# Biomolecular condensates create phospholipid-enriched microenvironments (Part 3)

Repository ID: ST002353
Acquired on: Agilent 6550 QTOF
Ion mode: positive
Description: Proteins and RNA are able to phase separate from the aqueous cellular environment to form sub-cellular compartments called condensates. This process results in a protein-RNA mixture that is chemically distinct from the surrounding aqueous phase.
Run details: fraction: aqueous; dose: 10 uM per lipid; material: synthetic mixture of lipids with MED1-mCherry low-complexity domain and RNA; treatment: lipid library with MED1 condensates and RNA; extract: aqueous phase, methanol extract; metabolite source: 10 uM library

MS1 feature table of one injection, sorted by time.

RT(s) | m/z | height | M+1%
537 | 100.076 | 4.2e3 | -
537 | 207.133 | 4.0e3 | -
538 | 120.065 | 4.3e4 | -
538 | 489.133 | 3.3e4 | -
538 | 299.230 | 1.5e4 | -
538 | 335.147 | 1.0e4 | -
538 | 86.060 | 8.0e3 | -
538 | 412.236 | 7.5e3 | -
538 | 430.247 | 7.1e3 | -
538 | 455.385 | 5.8e3 | -
538 | 316.248 | 5.7e3 | -
538 | 328.282 | 5.7e3 | -
538 | 335.290 | 5.2e3 | -
538 | 359.184 | 5.0e3 | -
538 | 276.267 | 4.9e3 | -
538 | 432.243 | 4.8e3 | -
539 | 197.154 | 1.8e4 | -
539 | 235.170 | 1.7e4 | -
539 | 283.224 | 1.5e4 | -
539 | 713.012 | 9.3e3 | -
539 | 427.353 | 9.0e3 | -
539 | 194.116 | 8.0e3 | -
539 | 239.126 | 7.7e3 | -
539 | 349.305 | 6.8e3 | -
539 | 264.239 | 6.4e3 | -
539 | 647.102 | 6.4e3 | -
539 | 341.241 | 6.3e3 | -
539 | 378.990 | 6.1e3 | -
539 | 216.124 | 6.1e3 | -
539 | 474.960 | 5.8e3 | -
539 | 344.278 | 5.5e3 | -
539 | 201.112 | 5.2e3 | -
539 | 207.173 | 4.9e3 | -
539 | 444.259 | 4.8e3 | -
539 | 706.453 | 4.3e3 | -
539 | 280.256 | 4.2e3 | -
539 | 191.143 | 3.9e3 | -
540 | 118.050 | 4.4e4 | -
540 | 740.464 | 3.3e4 | 37
540 | 474.268 | 1.3e4 | -
540 | 675.466 | 1.1e4 | -
540 | 287.195 | 1.0e4 | -
540 | 379.249 | 1.0e4 | -
540 | 711.013 | 9.6e3 | -
540 | 709.017 | 9.5e3 | -
540 | 376.993 | 9.5e3 | -
540 | 72.044 | 8.8e3 | -
540 | 411.359 | 8.7e3 | -
540 | 399.354 | 8.1e3 | -
540 | 188.075 | 7.9e3 | -
540 | 491.130 | 7.4e3 | -
540 | 374.363 | 6.6e3 | -
540 | 349.346 | 6.5e3 | -
540 | 300.243 | 5.7e3 | -
540 | 234.149 | 5.2e3 | -
540 | 734.996 | 5.2e3 | -
540 | 358.287 | 5.0e3 | -
540 | 274.198 | 4.7e3 | -
540 | 183.138 | 4.7e3 | -
540 | 317.204 | 4.6e3 | -
540 | 730.997 | 4.5e3 | -
540 | 715.011 | 4.5e3 | -
540 | 247.205 | 3.8e3 | -
541 | 353.234 | 2.5e4 | -
541 | 336.236 | 1.7e4 | -
541 | 364.098 | 1.5e4 | -
541 | 383.328 | 1.4e4 | -
541 | 327.209 | 1.1e4 | -
541 | 267.124 | 1.1e4 | -
541 | 490.135 | 7.1e3 | -
541 | 284.202 | 6.5e3 | -
541 | 299.161 | 6.3e3 | -
541 | 203.146 | 5.8e3 | -
541 | 344.224 | 5.7e3 | -
541 | 309.041 | 5.7e3 | -
541 | 339.342 | 5.0e3 | -
542 | 289.115 | 4.7e4 | 12
542 | 357.274 | 1.4e4 | -
542 | 285.213 | 1.4e4 | -
542 | 253.044 | 1.1e4 | -
542 | 315.255 | 1.0e4 | -
542 | 399.249 | 1.0e4 | -
542 | 215.165 | 6.5e3 | -
542 | 178.107 | 6.1e3 | -
542 | 155.106 | 6.0e3 | -
542 | 245.182 | 5.6e3 | -
542 | 443.271 | 5.5e3 | -
542 | 281.209 | 4.8e3 | -
542 | 386.317 | 4.6e3 | -
542 | 169.123 | 4.1e3 | -
543 | 402.234 | 2.4e4 | 27
543 | 219.100 | 1.9e4 | -
543 | 154.086 | 1.9e4 | -
543 | 327.261 | 1.7e4 | -
543 | 341.278 | 1.5e4 | -
543 | 224.209 | 1.3e4 | -
543 | 235.058 | 1.3e4 | -
543 | 373.268 | 8.3e3 | -
543 | 407.189 | 8.0e3 | -
543 | 303.199 | 7.3e3 | -
543 | 166.091 | 6.1e3 | -
543 | 342.294 | 6.0e3 | -
543 | 337.232 | 5.7e3 | -
543 | 208.048 | 5.2e3 | -
543 | 336.328 | 5.0e3 | -
543 | 370.333 | 4.9e3 | -
543 | 317.284 | 4.9e3 | -
543 | 330.253 | 4.8e3 | -
544 | 707.017 | 8.6e3 | 58
544 | 212.170 | 7.1e3 | -
544 | 298.205 | 5.5e3 | -
544 | 344.283 | 4.9e3 | -
544 | 327.078 | 4.6e3 | -
545 | 329.242 | 1.5e4 | -
545 | 703.021 | 1.5e4 | 49
545 | 399.322 | 1.1e4 | -
545 | 264.196 | 9.6e3 | -
545 | 425.376 | 5.8e3 | -
545 | 347.332 | 5.5e3 | -
545 | 331.222 | 5.2e3 | -
545 | 171.105 | 5.0e3 | -
545 | 137.096 | 4.8e3 | -
546 | 257.170 | 1.1e4 | -
546 | 270.249 | 4.2e3 | -
546 | 401.335 | 4.1e3 | -
547 | 346.332 | 1.4e4 | -
547 | 643.105 | 6.4e3 | -
547 | 139.090 | 5.5e3 | -
547 | 242.178 | 5.2e3 | -
547 | 642.110 | 4.6e3 | -
547 | 285.135 | 4.4e3 | -
548 | 238.154 | 3.2e4 | -
548 | 185.092 | 2.5e4 | -
548 | 399.107 | 1.8e4 | -
548 | 794.996 | 7.6e3 | -
548 | 258.242 | 7.3e3 | -
548 | 427.382 | 6.0e3 | -
548 | 250.222 | 4.9e3 | -
548 | 1051.030 | 4.5e3 | -
549 | 220.145 | 3.4e4 | -
549 | 353.012 | 3.3e4 | -
549 | 674.463 | 2.0e4 | -
549 | 252.171 | 1.6e4 | -
549 | 350.056 | 1.6e4 | -
549 | 239.156 | 1.4e4 | -
549 | 1047.034 | 1.1e4 | 59
549 | 575.550 | 8.9e3 | -
549 | 524.022 | 8.2e3 | 68
549 | 1045.038 | 8.2e3 | 62
549 | 253.179 | 7.8e3 | -
549 | 125.071 | 7.7e3 | -
549 | 523.023 | 7.2e3 | -
549 | 525.020 | 6.1e3 | -
549 | 306.091 | 5.3e3 | -
549 | 125.092 | 5.1e3 | -
549 | 355.229 | 5.1e3 | -
549 | 698.527 | 4.4e3 | -
550 | 701.022 | 1.9e4 | 47
550 | 239.163 | 1.3e4 | -
550 | 641.108 | 1.3e4 | -
550 | 273.209 | 7.0e3 | -
550 | 275.123 | 5.9e3 | -
551 | 559.519 | 1.3e4 | 43
551 | 195.136 | 8.6e3 | -
551 | 359.253 | 8.6e3 | -
551 | 573.535 | 8.2e3 | -
551 | 185.117 | 7.3e3 | -
551 | 111.053 | 7.2e3 | -
551 | 251.129 | 6.6e3 | -
551 | 314.263 | 6.2e3 | -
551 | 835.587 | 5.9e3 | 99
551 | 178.074 | 5.8e3 | -
551 | 350.243 | 5.8e3 | -
551 | 201.148 | 5.2e3 | -
551 | 723.004 | 4.5e3 | -
551 | 593.488 | 4.2e3 | -
552 | 313.244 | 1.7e4 | -
552 | 719.010 | 1.4e4 | -
552 | 367.223 | 1.3e4 | -
552 | 180.100 | 8.5e3 | -
552 | 343.295 | 8.2e3 | -
552 | 234.185 | 7.9e3 | -
552 | 111.044 | 6.8e3 | -
552 | 561.534 | 6.7e3 | -
552 | 221.189 | 6.2e3 | -
552 | 796.991 | 6.2e3 | -
552 | 356.247 | 5.1e3 | -
552 | 659.195 | 4.9e3 | -
552 | 236.098 | 4.2e3 | -
552 | 216.161 | 4.1e3 | -
552 | 281.210 | 4.1e3 | -
552 | 139.111 | 4.0e3 | -
553 | 318.301 | 3.4e4 | 31
553 | 249.073 | 9.1e3 | -
553 | 398.138 | 9.0e3 | -
553 | 327.212 | 8.6e3 | -
553 | 150.076 | 7.6e3 | -
553 | 357.310 | 7.3e3 | -
553 | 381.239 | 7.0e3 | -
553 | 345.237 | 6.9e3 | -
